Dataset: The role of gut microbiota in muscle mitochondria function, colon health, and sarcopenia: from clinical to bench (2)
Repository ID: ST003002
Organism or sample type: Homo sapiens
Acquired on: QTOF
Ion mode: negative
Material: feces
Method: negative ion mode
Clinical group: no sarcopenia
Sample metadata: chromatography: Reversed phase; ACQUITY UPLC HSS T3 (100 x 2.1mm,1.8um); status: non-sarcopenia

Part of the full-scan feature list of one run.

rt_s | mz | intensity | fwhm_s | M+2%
98 | 121.045 | 2.3e2 | 4 | -
98 | 176.837 | 1.0e3 | 139 | -
98 | 216.910 | 3.2e2 | 9 | -
99 | 165.021 | 3.1e2 | 7 | -
99 | 217.858 | 2.8e2 | 7 | -
99 | 173.962 | 2.9e2 | 4 | -
101 | 291.988 | 6.8e2 | 38 | -
101 | 121.923 | 3.8e2 | 9 | -
101 | 223.848 | 9.8e2 | 75 | -
101 | 210.900 | 4.9e2 | 113 | -
101 | 167.909 | 4.5e2 | 48 | -
102 | 247.841 | 3.3e2 | 7 | -
102 | 214.880 | 2.8e2 | 9 | -
102 | 88.041 | 5.0e2 | 5 | -
103 | 144.066 | 1.1e3 | 6 | -
104 | 224.826 | 6.5e2 | 82 | -
104 | 113.025 | 3.5e2 | 5 | -
104 | 187.108 | 5.2e2 | 5 | -
104 | 255.899 | 3.7e2 | 3 | -
105 | 245.867 | 3.6e2 | 4 | -
105 | 178.834 | 9.4e2 | 166 | -
105 | 167.882 | 4.1e2 | 32 | -
105 | 393.892 | 3.1e2 | 8 | -
106 | 130.943 | 5.8e2 | 67 | -
106 | 207.967 | 2.8e2 | 5 | -
106 | 611.134 | 3.4e2 | 2 | -
107 | 243.898 | 8.5e2 | 62 | -
107 | 267.941 | 4.0e2 | 16 | -
108 | 203.886 | 7.5e2 | 65 | -
108 | 315.144 | 6.7e2 | 4 | -
108 | 246.075 | 6.5e2 | 4 | -
108 | 245.895 | 5.8e2 | 70 | -
108 | 139.873 | 3.4e2 | 12 | -
108 | 146.939 | 3.4e2 | 19 | -
109 | 165.913 | 8.7e2 | 75 | -
109 | 222.030 | 7.8e2 | 4 | -
109 | 254.975 | 5.7e2 | 3 | -
109 | 480.027 | 4.2e2 | 2 | -
109 | 328.009 | 3.8e2 | 2 | -
109 | 279.020 | 3.8e2 | 4 | -
109 | 325.034 | 3.6e2 | 3 | -
109 | 324.913 | 3.1e2 | 2 | -
109 | 374.971 | 2.6e2 | 3 | -
109 | 143.071 | 1.3e3 | 4 | -
109 | 284.021 | 9.6e2 | 5 | -
109 | 249.049 | 7.6e2 | 4 | -
109 | 103.055 | 7.0e2 | 4 | -
109 | 300.991 | 4.4e2 | 3 | -
109 | 360.007 | 3.7e2 | 3 | -
110 | 322.060 | 4.8e2 | 2 | -
110 | 123.902 | 4.6e2 | 7 | -
110 | 149.917 | 3.3e2 | 13 | -
110 | 173.962 | 3.7e2 | 4 | -
111 | 122.894 | 1.1e3 | 74 | -
111 | 175.061 | 8.5e2 | 5 | -
112 | 365.947 | 9.3e2 | 4 | -
112 | 279.056 | 4.7e2 | 2 | -
112 | 94.030 | 2.9e2 | 5 | -
112 | 173.082 | 1.4e3 | 3 | -
112 | 277.060 | 1.2e3 | 3 | -
112 | 367.944 | 6.6e2 | 3 | -
112 | 301.104 | 6.5e2 | 3 | -
112 | 187.108 | 6.2e2 | 4 | -
112 | 403.920 | 5.9e2 | 3 | -
112 | 401.924 | 5.3e2 | 3 | -
112 | 514.892 | 3.2e2 | 6 | -
113 | 168.887 | 8.7e2 | 73 | -
113 | 304.078 | 4.0e2 | 2 | -
113 | 115.041 | 4.0e2 | 17 | -
113 | 241.920 | 3.9e2 | 5 | -
113 | 117.056 | 1.4e3 | 4 | -
113 | 259.129 | 8.1e2 | 5 | -
113 | 186.856 | 4.5e2 | 100 | -
113 | 384.934 | 4.0e2 | 21 | -
113 | 189.858 | 3.9e2 | 26 | -
113 | 208.931 | 3.3e2 | 4 | -
113 | 110.984 | 3.2e2 | 4 | -
113 | 281.247 | 3.1e2 | 17 | -
114 | 243.916 | 3.1e2 | 3 | -
114 | 156.103 | 4.5e2 | 2 | -
115 | 183.030 | 1.1e3 | 4 | -
115 | 139.041 | 5.5e2 | 5 | -
115 | 595.141 | 5.1e2 | 2 | -
116 | 124.891 | 3.3e2 | 20 | -
116 | 214.880 | 3.2e2 | 4 | -
117 | 232.975 | 4.3e2 | 84 | -
117 | 393.892 | 3.6e2 | 10 | -
117 | 151.887 | 3.1e2 | 5 | -
117 | 227.930 | 3.4e2 | 6 | -
118 | 358.977 | 4.1e2 | 5 | -
119 | 267.937 | 3.3e2 | 6 | -
119 | 138.020 | 1.1e3 | 9 | -
119 | 384.935 | 4.2e2 | 9 | -
120 | 313.128 | 3.5e2 | 3 | -
120 | 144.045 | 5.7e2 | 6 | -
120 | 115.040 | 3.5e2 | 8 | -
121 | 94.030 | 7.2e2 | 11 | -
121 | 145.862 | 4.8e2 | 74 | -
122 | 259.129 | 5.4e2 | 4 | -
122 | 87.046 | 7.6e2 | 4 | -
123 | 146.083 | 5.3e2 | 3 | -
123 | 139.873 | 3.3e2 | 5 | -
123 | 151.887 | 2.5e2 | 4 | -
124 | 243.051 | 3.5e2 | 3 | -
125 | 461.158 | 6.9e2 | 5 | -
125 | 192.066 | 3.8e2 | 3 | -
125 | 217.862 | 3.1e2 | 8 | -
125 | 923.321 | 7.2e2 | 3 | -
125 | 121.923 | 2.9e2 | 4 | -
126 | 103.921 | 9.8e2 | 128 | -
126 | 393.893 | 3.3e2 | 7 | -
127 | 97.960 | 3.7e2 | 5 | -
127 | 189.858 | 4.1e2 | 34 | -
127 | 254.949 | 3.7e2 | 37 | -
128 | 208.930 | 2.7e2 | 9 | -
128 | 214.879 | 4.1e2 | 29 | -
128 | 166.866 | 2.5e2 | 4 | -
129 | 316.151 | 2.6e2 | 2 | -
129 | 187.862 | 5.7e2 | 75 | -
129 | 161.024 | 5.0e2 | 6 | -
129 | 203.056 | 3.2e2 | 2 | -
130 | 241.920 | 3.2e2 | 4 | -
130 | 143.992 | 2.9e2 | 4 | -
130 | 117.055 | 1.1e3 | 4 | -
130 | 141.843 | 3.1e2 | 3 | -
131 | 229.156 | 9.0e2 | 3 | -
131 | 147.066 | 3.8e2 | 2 | -
131 | 216.088 | 8.1e2 | 4 | -
131 | 955.968 | 2.8e2 | 4 | -
132 | 167.882 | 4.4e2 | 26 | -
132 | 313.128 | 3.9e2 | 3 | -
133 | 514.892 | 3.0e2 | 4 | -
133 | 97.960 | 5.6e2 | 22 | -
133 | 181.839 | 4.9e2 | 76 | -
133 | 393.893 | 3.4e2 | 3 | -
133 | 363.941 | 2.9e2 | 3 | -
133 | 201.834 | 2.7e2 | 9 | -
133 | 139.873 | 2.7e2 | 4 | -
134 | 170.884 | 6.4e2 | 43 | -
134 | 139.040 | 4.7e2 | 10 | -
134 | 142.033 | 4.0e2 | 3 | -
135 | 141.056 | 5.8e2 | 2 | -
135 | 267.937 | 3.7e2 | 7 | -
135 | 186.023 | 3.3e2 | 2 | -
135 | 146.939 | 3.1e2 | 3 | -
135 | 983.989 | 2.6e2 | 5 | -
135 | 227.931 | 2.6e2 | 10 | -
136 | 119.947 | 3.6e2 | 26 | -
137 | 181.937 | 2.7e2 | 8 | -
137 | 227.140 | 5.9e2 | 11 | -
137 | 185.875 | 4.3e2 | 63 | -
138 | 180.832 | 3.1e2 | 6 | -
139 | 173.081 | 3.1e2 | 10 | -
140 | 211.047 | 7.9e2 | 2 | -
141 | 216.124 | 5.5e2 | 2 | -
141 | 393.893 | 3.5e2 | 13 | -
141 | 268.953 | 3.3e2 | 6 | -
141 | 149.918 | 3.6e2 | 7 | -
142 | 275.890 | 3.6e2 | 2 | -
142 | 157.863 | 4.8e2 | 11 | -
143 | 241.920 | 8.9e2 | 4 | -
143 | 116.050 | 5.7e2 | 2 | -
143 | 273.892 | 4.8e2 | 3 | -
143 | 159.860 | 4.1e2 | 7 | -
143 | 243.917 | 6.9e2 | 9 | -
144 | 145.051 | 1.4e3 | 3 | -
144 | 153.019 | 4.9e2 | 5 | -
144 | 255.936 | 4.2e2 | 16 | -
144 | 115.040 | 3.8e2 | 24 | -
144 | 107.015 | 3.1e2 | 4 | -
145 | 109.030 | 4.7e2 | 6 | -
145 | 167.035 | 4.3e2 | 3 | -
145 | 185.875 | 3.5e2 | 7 | -
145 | 955.968 | 3.0e2 | 6 | -
145 | 166.866 | 2.5e2 | 4 | -
145 | 227.931 | 2.4e2 | 7 | -
145 | 255.051 | 5.5e2 | 3 | -
145 | 201.835 | 3.8e2 | 8 | -
145 | 216.909 | 3.2e2 | 7 | -
146 | 189.077 | 7.2e2 | 3 | -
146 | 617.240 | 6.4e2 | 3 | -
146 | 181.007 | 4.3e2 | 2 | -
147 | 187.061 | 3.7e2 | 2 | -
147 | 217.861 | 3.0e2 | 5 | -
147 | 119.037 | 2.9e2 | 4 | -
147 | 321.062 | 2.8e2 | 4 | -
148 | 158.082 | 1.4e3 | 5 | -
148 | 450.145 | 1.0e3 | 3 | -
148 | 99.045 | 4.8e2 | 3 | -
148 | 124.891 | 3.8e2 | 14 | -
148 | 247.108 | 3.7e2 | 2 | -
148 | 173.081 | 3.2e2 | 5 | -
149 | 88.041 | 3.5e2 | 2 | -
149 | 227.903 | 3.4e2 | 6 | -
149 | 181.050 | 9.0e2 | 4 | -
150 | 167.909 | 3.0e2 | 10 | -
150 | 373.172 | 8.4e2 | 3 | -
150 | 268.952 | 2.9e2 | 6 | -
151 | 357.083 | 5.1e2 | 2 | -
151 | 267.936 | 6.0e2 | 4 | -
